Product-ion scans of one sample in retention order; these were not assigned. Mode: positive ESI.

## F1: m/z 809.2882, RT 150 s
Product m/z,Int.
205.0975,10
207.1129,6
283.1432,6
286.1304,7
299.1381,100
300.1417,31
301.1206,13
315.1339,6
316.1250,6
317.1151,6
327.1328,7
411.1545,14
429.1687,7
569.1794,9
585.1711,9
603.1857,11
633.2509,7
809.2843,75

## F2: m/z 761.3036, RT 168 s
Product m/z,Int.
106.0672,7
167.1036,5
184.0728,88
185.0789,7
196.2303,5
241.1334,9
278.1373,4
299.1371,100
300.1419,27
301.1393,4
342.1705,6
457.1600,8
475.0775,7
475.1701,59
476.1719,15
477.1711,5
582.3823,5
584.2582,5

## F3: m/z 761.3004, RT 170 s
Product m/z,Int.
124.9979,2
184.0739,45
185.0815,3
186.0809,2
241.1322,8
254.2468,3
287.1342,3
293.2101,3
294.2149,3
299.1382,100
300.1415,20
301.1462,5
341.1512,2
457.1606,7
475.0865,3
475.1700,86
476.1753,25
477.1721,4

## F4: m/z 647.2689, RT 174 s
Product m/z,Int.
190.0858,8
205.0959,9
215.0794,6
255.1117,17
271.1047,8
273.1234,7
299.1387,100
300.1412,25
301.1163,21
301.1424,8
302.1186,5
327.1347,15
329.1501,7
413.1697,6
441.1672,9
443.1819,16
444.1790,5
647.2667,37

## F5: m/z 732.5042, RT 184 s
Product m/z,Int.
109.0999,1
252.2702,2
264.2684,2
265.2502,1
270.2794,3
282.2780,18
283.2834,3
300.2891,22
301.2919,6
318.2993,100
319.2375,1
319.3028,23
320.3054,3

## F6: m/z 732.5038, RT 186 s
Product m/z,Int.
119.0880,1
135.0835,1
135.1198,1
149.1357,1
184.0723,3
252.2717,1
264.2711,1
265.2511,1
270.2769,2
282.2770,15
283.2814,3
300.2895,29
301.2930,6
318.2002,1
318.2993,100
319.2576,1
319.3028,22
320.3042,2

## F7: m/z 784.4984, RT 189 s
Product m/z,Int.
85.0272,4
109.0993,1
111.1137,1
125.0984,2
135.1127,2
144.1002,3
165.0874,2
184.0740,11
209.1889,3
311.2220,9
312.2249,5
318.2958,2
368.2779,2
370.2941,100
371.2977,23
372.2999,3
450.2973,1
468.3055,7

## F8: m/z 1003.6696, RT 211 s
Product m/z,Int.
104.1062,25
184.0729,100
185.0757,8
459.2458,16
460.2498,4
478.3280,7
496.3383,90
497.3424,28
498.3401,4
508.3384,50
509.3403,17
510.3542,8
518.3204,42
519.3252,12
599.4378,4
991.6638,7
992.6797,5
1003.6695,17

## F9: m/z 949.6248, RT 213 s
Product m/z,Int.
104.1060,12
105.1103,1
184.0732,51
185.0751,3
258.1084,1
313.2719,1
478.3264,5
479.3323,1
496.3387,100
497.3430,26
498.3448,6
519.3193,1

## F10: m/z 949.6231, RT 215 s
Product m/z,Int.
104.1062,14
184.0734,51
185.0750,3
258.1080,2
313.2757,1
459.2470,3
460.2522,1
478.3261,6
479.3330,2
480.3303,1
496.3386,100
497.3409,29
498.3433,5
518.3170,3
519.3238,1

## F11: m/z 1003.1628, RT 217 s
Product m/z,Int.
104.1061,32
184.0728,32
185.0764,3
459.2466,23
460.2490,6
478.3281,8
496.3382,100
497.3419,23
498.3436,4
508.3378,7
509.3419,2
510.3517,6
518.3199,64
519.3226,18
520.3278,4
991.6651,14
992.6740,8
993.6749,3

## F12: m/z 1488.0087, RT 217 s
Product m/z,Int.
104.1064,10
184.0728,12
478.3281,3
496.3393,100
497.3429,30
498.3456,5
510.3534,2
599.4390,3
600.4395,1
991.6705,50
992.6735,25
993.6774,8
994.6791,3

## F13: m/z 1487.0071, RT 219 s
Product m/z,Int.
104.1062,9
184.0733,9
478.3267,4
479.3328,1
496.3394,100
497.3428,26
498.3445,5
510.3546,3
599.4410,3
991.6710,51
992.6752,25
993.6758,8
994.6805,2
1486.9994,1

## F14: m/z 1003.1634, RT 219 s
Product m/z,Int.
104.1065,35
184.0733,29
185.0794,3
459.2465,23
460.2487,7
478.3272,6
496.3384,100
497.3422,26
498.3427,6
508.3374,6
509.3423,3
510.3538,4
518.3204,55
519.3246,21
520.3269,3
599.4418,3
991.6727,9
992.6770,6

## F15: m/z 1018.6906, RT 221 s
Product m/z,Int.
104.1062,24
105.1100,3
184.0733,100
185.0763,8
459.2455,3
460.2493,4
478.3294,5
496.3387,68
497.3421,22
498.3441,5
504.3455,4
518.3216,7
519.3260,6
520.3341,3
522.3546,52
523.3558,17
524.3616,3
1018.6891,11

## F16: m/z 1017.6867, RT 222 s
Product m/z,Int.
104.1063,22
184.0733,100
185.0765,5
459.2476,10
460.2511,3
478.3295,4
496.3390,72
497.3419,19
498.3435,4
504.3421,3
518.3201,18
519.3229,9
520.3282,3
522.3543,47
523.3577,13
524.3616,3
1014.6497,4
1017.6846,15

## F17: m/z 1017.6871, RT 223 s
Product m/z,Int.
104.1060,37
184.0727,100
185.0759,6
459.2455,13
460.2505,6
478.3278,5
496.3382,92
497.3417,25
498.3404,5
504.3431,5
518.3201,27
519.3232,13
520.3281,3
522.3555,74
523.3557,22
524.3633,4
1014.6537,3
1017.6859,23

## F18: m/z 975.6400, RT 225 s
Product m/z,Int.
104.1068,18
184.0738,39
185.0734,5
258.1090,4
313.2731,3
478.3275,8
480.3407,12
481.3423,4
482.3571,12
496.2523,4
496.3375,100
497.2438,3
497.3403,22
498.3464,6
510.3531,3
518.3207,9
519.3265,4
544.3291,6

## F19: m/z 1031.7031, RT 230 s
Product m/z,Int.
104.1055,36
105.1117,5
184.0729,86
185.0795,4
485.2591,6
492.3388,4
504.3411,7
505.3483,5
510.3547,79
511.3576,29
518.3210,7
522.3552,100
523.3579,32
524.3630,6
536.3748,4
544.3373,12
545.3455,5
1031.7034,25

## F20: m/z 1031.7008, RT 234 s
Product m/z,Int.
104.1064,24
184.0731,64
185.0774,5
258.1063,5
485.2614,6
492.3450,6
504.3482,8
510.3529,100
511.3584,35
512.3583,4
522.3527,98
523.3554,21
524.3660,12
532.3392,4
544.3357,17
545.3457,5
613.4509,4
1031.7042,20

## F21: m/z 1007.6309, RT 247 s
Product m/z,Int.
104.1051,14
184.0721,61
185.0760,7
310.3093,3
341.3055,30
342.3076,8
464.3139,13
482.3219,29
483.3233,6
504.2957,3
506.3572,7
508.3023,3
522.2260,3
524.3690,100
525.3719,33
526.2897,5
526.3777,7
546.3544,6

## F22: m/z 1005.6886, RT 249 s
Product m/z,Int.
104.1065,21
184.0729,43
185.0744,5
216.0612,1
258.1089,3
341.3017,8
342.3133,2
421.2747,1
482.3239,3
506.3596,6
507.3622,2
524.1887,2
524.3700,100
525.3720,30
526.3275,1
526.3753,5
527.3750,1
546.3494,4

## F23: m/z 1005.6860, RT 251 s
Product m/z,Int.
104.1063,15
105.1106,1
184.0728,40
185.0746,3
258.1111,3
341.3038,5
464.3192,1
482.3261,4
487.2788,1
506.3575,6
507.3585,4
522.3531,2
524.1626,2
524.3702,100
525.3733,27
526.3010,1
526.3737,7
546.3494,3

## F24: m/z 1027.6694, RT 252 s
Product m/z,Int.
86.0954,3
104.1060,24
146.9825,7
184.0715,8
185.0724,3
487.2795,34
488.2812,11
489.2852,3
505.3529,3
506.3670,3
521.5181,3
524.3723,7
525.3843,5
546.3524,100
547.3560,24
548.2635,3
548.2969,3
548.3550,7

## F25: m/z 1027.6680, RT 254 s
Product m/z,Int.
104.1060,18
105.1055,3
146.9827,6
184.0734,11
292.9899,2
341.3187,3
487.2787,38
488.2802,7
504.3068,5
521.5090,3
524.3688,8
525.3723,4
526.2837,2
546.2714,8
546.3513,100
547.2928,6
547.3533,30
548.3624,12

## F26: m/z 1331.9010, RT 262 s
Product m/z,Int.
104.1063,37
105.1081,5
184.0738,9
366.1350,5
487.2784,22
488.2808,7
524.3701,17
525.3704,7
526.3657,4
538.3845,4
546.2354,4
546.3530,100
547.3544,28
548.3583,8
627.4749,6
808.5839,4
1069.7161,25
1070.7174,13

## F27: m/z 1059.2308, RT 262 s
Product m/z,Int.
104.1064,42
105.1096,6
184.0715,36
185.0756,6
487.2278,6
487.2755,33
488.2840,9
506.3611,6
524.3694,100
525.3732,31
526.3763,6
532.3765,7
538.3876,17
539.3854,6
546.3519,77
547.3553,24
548.3427,7
1047.7422,11

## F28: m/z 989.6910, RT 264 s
Product m/z,Int.
104.1057,24
164.9857,4
184.0724,37
185.0754,6
205.9096,4
275.0972,4
315.1948,4
487.2802,8
488.2591,4
506.3603,11
510.3952,5
524.3694,100
525.2396,4
525.3746,28
526.3241,4
526.3737,9
546.3525,16
547.3563,6

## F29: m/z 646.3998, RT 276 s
Product m/z,Int.
130.0663,2
165.0905,3
166.0929,2
181.0087,1
184.0724,2
187.0748,1
199.0208,13
200.0218,2
201.0241,1
217.0274,1
451.3559,1
468.3546,1
469.3638,100
470.3672,41
471.3690,7
627.3880,4
628.4085,1
646.3975,6

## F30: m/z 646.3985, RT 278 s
Product m/z,Int.
96.0489,1
163.0012,2
165.0892,2
181.0098,4
187.0703,1
199.0218,15
200.0237,2
217.0322,2
451.3540,2
468.3600,3
469.3640,100
470.2743,2
470.3669,38
471.3715,7
472.3623,1
627.3854,3
629.4005,1
646.3992,8

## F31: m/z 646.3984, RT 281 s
Product m/z,Int.
127.0834,4
159.0880,3
162.9988,3
165.0923,4
173.0901,3
181.0108,3
184.0727,8
184.0970,4
199.0202,20
468.3604,4
469.3643,100
470.3658,38
471.3728,9
472.3688,3
479.9890,3
511.4286,3
627.3907,4
646.3969,7

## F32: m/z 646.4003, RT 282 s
Product m/z,Int.
95.0811,3
111.0801,3
130.0651,4
165.0907,4
167.0948,3
170.0264,4
181.0091,6
184.0754,11
199.0204,15
301.1723,3
330.9954,3
469.3635,100
470.3680,39
471.3712,9
472.3780,3
512.3659,3
627.3691,4
646.3992,4

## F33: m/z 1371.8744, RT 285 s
Product m/z,Int.
144.0603,7
184.0720,14
185.9877,5
186.0772,38
204.0521,9
204.0858,62
205.0674,6
205.0884,10
259.1701,5
366.1389,100
367.1400,25
546.3538,8
684.6458,6
729.5323,5
783.5680,6
945.3893,5
1367.8281,6
1368.8503,5

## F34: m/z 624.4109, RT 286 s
Product m/z,Int.
125.9909,2
165.0906,26
166.0947,3
289.9423,2
329.9581,2
331.9535,3
351.9592,2
393.9710,4
413.9739,3
415.9727,3
455.9882,5
475.9917,5
477.9900,8
478.9888,3
540.0052,17
541.0107,3
558.0149,6
622.0282,100

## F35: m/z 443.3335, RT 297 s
Product m/z,Int.
85.0298,7
91.0588,9
97.0488,7
159.0320,7
161.1333,7
165.0896,29
186.0776,6
261.1361,6
281.2549,6
298.2663,6
441.2408,5
441.3738,9
443.3338,100

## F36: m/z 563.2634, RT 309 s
Product m/z,Int.
86.1000,5
111.1200,6
124.9987,5
174.0622,12
184.0737,16
185.0746,10
268.2146,5
321.1609,5
352.2411,6
391.2600,6
489.2269,4
490.2416,18
491.2319,5
504.2481,10
505.2504,4
506.2566,6
515.3363,5
563.2640,100

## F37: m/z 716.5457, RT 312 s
Product m/z,Int.
117.0928,7
125.0020,8
133.0767,6
146.9766,6
177.1100,11
184.0736,100
185.0685,13
186.0830,7
244.0601,7
253.2672,8
262.2378,8
265.2584,7
282.2849,6
307.1041,10
321.1825,8
503.3136,13
532.3961,8
659.3411,5

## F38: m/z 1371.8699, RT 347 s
Product m/z,Int.
109.0224,9
186.0760,56
187.0810,13
204.0866,72
205.0864,9
366.1416,100
367.1451,23
368.1456,12
528.1929,7
588.5502,8
682.6301,11
690.2310,9
754.5405,11
782.5692,9
1367.8588,11
1368.8435,9
1369.8617,8
1370.0724,7

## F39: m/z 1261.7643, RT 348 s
Product m/z,Int.
86.1001,4
97.0273,3
126.0533,9
138.0536,7
144.0642,8
146.9792,6
168.0667,4
184.0754,4
186.0759,54
187.0815,4
204.0869,85
282.2789,4
366.1378,100
367.1415,19
368.1431,4
554.5185,6
572.5184,6
573.5240,5

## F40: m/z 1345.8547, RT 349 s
Product m/z,Int.
138.0582,10
144.0689,16
146.9900,7
168.0702,9
169.0739,6
186.0742,41
187.0792,16
204.0868,38
205.0887,8
366.0738,7
366.1393,100
367.1451,31
639.7038,7
656.6240,11
657.6099,8
723.3797,6
782.5768,6
1283.7670,6

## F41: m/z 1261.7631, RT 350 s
Product m/z,Int.
96.0406,2
126.0546,6
138.0542,5
139.0592,3
144.0665,6
168.0640,3
186.0757,28
187.0774,5
204.0863,71
205.0910,10
366.1396,100
367.1430,13
368.1452,3
536.5068,3
554.5067,4
555.5105,2
572.5252,8
573.5241,3

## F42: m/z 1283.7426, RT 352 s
Product m/z,Int.
146.9816,6
184.0755,5
186.0761,12
204.0860,16
205.0533,6
299.2269,6
366.1389,26
367.1337,7
368.1422,5
528.1790,4
573.4791,4
573.5339,7
730.2503,4
754.4957,5
761.5763,6
808.5833,7
1283.7450,100

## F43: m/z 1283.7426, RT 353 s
Product m/z,Int.
85.0261,5
138.0488,5
144.0629,5
168.0682,6
184.0706,13
186.0732,12
204.0885,21
353.9774,5
366.1389,15
367.1395,13
368.1236,7
507.3659,5
554.5148,8
748.4769,5
749.5124,5
821.3874,5
1198.0746,7
1283.7452,100

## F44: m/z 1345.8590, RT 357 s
Product m/z,Int.
126.0539,10
138.0526,11
144.0636,7
168.0648,9
184.0540,5
184.0749,10
186.0204,6
186.0755,37
198.0759,5
204.0849,68
205.0899,11
254.1234,5
366.1385,100
367.1395,21
656.6164,7
657.6272,6
754.5363,6
783.5605,5

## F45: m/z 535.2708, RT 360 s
Product m/z,Int.
148.0070,6
151.0729,6
175.1120,7
184.0694,6
247.2376,8
264.0531,6
264.1761,6
328.7242,5
448.2600,7
463.2974,6
464.2832,7
476.2563,6
492.2772,6
507.2696,6
508.2814,8
520.2513,6
521.4390,6
535.2701,100

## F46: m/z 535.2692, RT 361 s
Product m/z,Int.
86.1000,4
104.1035,4
123.0825,4
184.0749,3
188.1231,3
213.1212,3
280.3438,3
355.1960,3
447.2173,5
462.2760,3
463.2885,5
464.2899,3
476.2558,9
507.2807,4
508.3038,4
509.2714,3
520.2619,3
535.2690,100

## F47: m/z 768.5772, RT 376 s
Product m/z,Int.
86.0868,4
97.1077,4
137.1355,4
146.9816,17
149.1299,5
184.0731,100
185.0772,15
239.2499,7
549.4961,5
563.4957,5
577.5156,5
583.4337,5
583.4654,6
707.4960,7
709.5086,8
710.5121,5
711.4943,5
754.5651,5

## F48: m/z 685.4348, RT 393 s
Product m/z,Int.
107.0869,8
117.0859,9
131.0685,10
144.0714,8
149.0967,8
177.0829,9
184.0732,9
224.0727,8
269.1904,8
282.2894,9
296.1409,8
301.2997,11
339.0980,8
375.1880,9
402.2947,8
432.3030,9
683.4318,9
685.4330,100

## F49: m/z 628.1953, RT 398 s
Product m/z,Int.
149.0420,18
167.0579,31
223.0645,100
225.0428,44
226.0446,17
285.0099,42
286.0135,20
299.0615,67
300.0607,18
301.0537,17
303.0226,16
355.0695,77
356.0707,40
357.0670,19
359.0314,47
371.0974,16
373.0793,28
429.0890,19

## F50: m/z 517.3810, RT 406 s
Product m/z,Int.
104.1055,9
137.0188,8
219.1341,8
324.0220,8
459.2366,8
500.3745,7
517.3815,100

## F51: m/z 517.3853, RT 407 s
Product m/z,Int.
153.0522,8
166.1028,10
213.1416,7
298.7375,8
499.3687,9
515.4042,7
517.3826,100

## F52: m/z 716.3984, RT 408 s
Product m/z,Int.
111.0450,9
119.0850,100
120.0870,7
127.0375,6
129.0558,8
133.0638,17
171.0133,11
184.0728,35
185.1012,5
197.1004,7
237.0991,9
285.1684,5
303.1794,16
351.1402,6
369.1875,5
417.2267,7
418.2297,6
699.3779,6

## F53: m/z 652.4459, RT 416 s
Product m/z,Int.
176.1042,4
178.1230,4
184.0690,6
185.0754,5
218.1533,100
219.1568,24
252.2728,5
258.1800,4
264.2680,18
282.2729,5
433.3082,4
435.2997,90
436.2163,4
436.2566,6
436.3027,24
437.3017,5
634.6507,4
636.4121,4

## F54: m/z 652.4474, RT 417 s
Product m/z,Int.
86.0908,8
95.0720,6
117.0927,7
181.1289,6
184.0716,12
218.1088,11
218.1525,100
219.1577,17
252.2648,10
264.2662,20
265.2751,7
278.2827,9
282.2849,9
283.2914,6
298.2132,7
314.2961,6
435.3000,89
436.3018,41

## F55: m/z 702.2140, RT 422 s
Product m/z,Int.
167.0545,32
184.0737,83
223.0631,73
224.0657,27
225.0439,46
266.9994,17
281.0500,25
285.0098,57
299.0610,100
303.0162,21
341.0186,18
355.0691,100
356.0706,46
357.0658,20
359.0283,54
361.0300,16
371.1001,23
429.0870,26

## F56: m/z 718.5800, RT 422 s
Product m/z,Int.
87.1027,7
184.0737,100
247.2255,7
252.2684,7
264.2707,15
265.2390,7
265.2590,7
282.2800,31
300.2870,35
301.2891,9
318.3025,14
520.5045,11
521.5205,11
538.5197,47
539.5217,33
540.4946,7
556.5317,18
577.5194,9

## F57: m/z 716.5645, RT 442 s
Product m/z,Int.
111.1146,7
126.1390,6
134.0446,6
143.0894,6
157.1237,7
163.1516,8
184.0735,33
252.2653,25
254.2663,6
264.2672,100
265.2729,22
282.2786,9
507.5023,8
518.4912,27
520.5026,7
536.4995,7
537.5060,9
699.8842,7

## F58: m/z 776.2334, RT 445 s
Product m/z,Int.
146.9830,16
167.0559,17
184.0729,26
223.0648,32
225.0424,16
239.0978,21
281.0502,14
285.0083,31
299.0618,51
355.0700,100
356.0705,24
357.0682,18
359.0274,39
360.0349,20
371.1013,36
373.0793,23
429.0861,26
430.0925,15

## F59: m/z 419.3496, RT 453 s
Product m/z,Int.
94.0317,5
111.0421,5
124.0899,6
125.0594,10
134.9014,5
139.0381,5
141.0524,9
153.0548,100
154.0386,5
154.0587,20
193.1216,6
419.3532,11

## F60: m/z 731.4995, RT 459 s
Product m/z,Int.
184.0728,100
213.1119,7
237.1666,8
254.1161,7
268.1533,8
288.1471,9
299.1048,10
301.0902,7
333.1046,7
363.2739,7
373.2553,8
427.3625,7
594.4992,16
713.4080,8
713.4917,39
714.4901,21
715.4797,8
728.9836,7

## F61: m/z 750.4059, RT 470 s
Product m/z,Int.
137.1311,7
146.9818,9
157.0994,10
188.1016,8
235.0917,9
327.2280,8
516.2914,7
549.4818,7
578.8568,8
627.5205,7
679.6202,7
709.3813,100
710.2014,7
710.3876,56
711.3799,59
712.3798,13
713.3841,7
748.8976,7

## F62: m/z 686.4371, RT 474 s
Product m/z,Int.
101.0400,11
117.0843,10
175.1360,8
176.1443,13
261.0914,9
264.2701,7
343.0266,9
355.0467,9
389.2420,9
429.0812,9
543.3422,10
616.5541,13
683.4313,7
684.4424,7
686.4410,100

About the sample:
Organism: Mus musculus
Instrument: impact
Study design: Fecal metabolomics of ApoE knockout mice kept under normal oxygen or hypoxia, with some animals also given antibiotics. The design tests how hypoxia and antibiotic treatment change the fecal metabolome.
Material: feces
Genotype: ApoE knockout
Project: ApoE-Knockout Mice Hypoxia Antibiotics
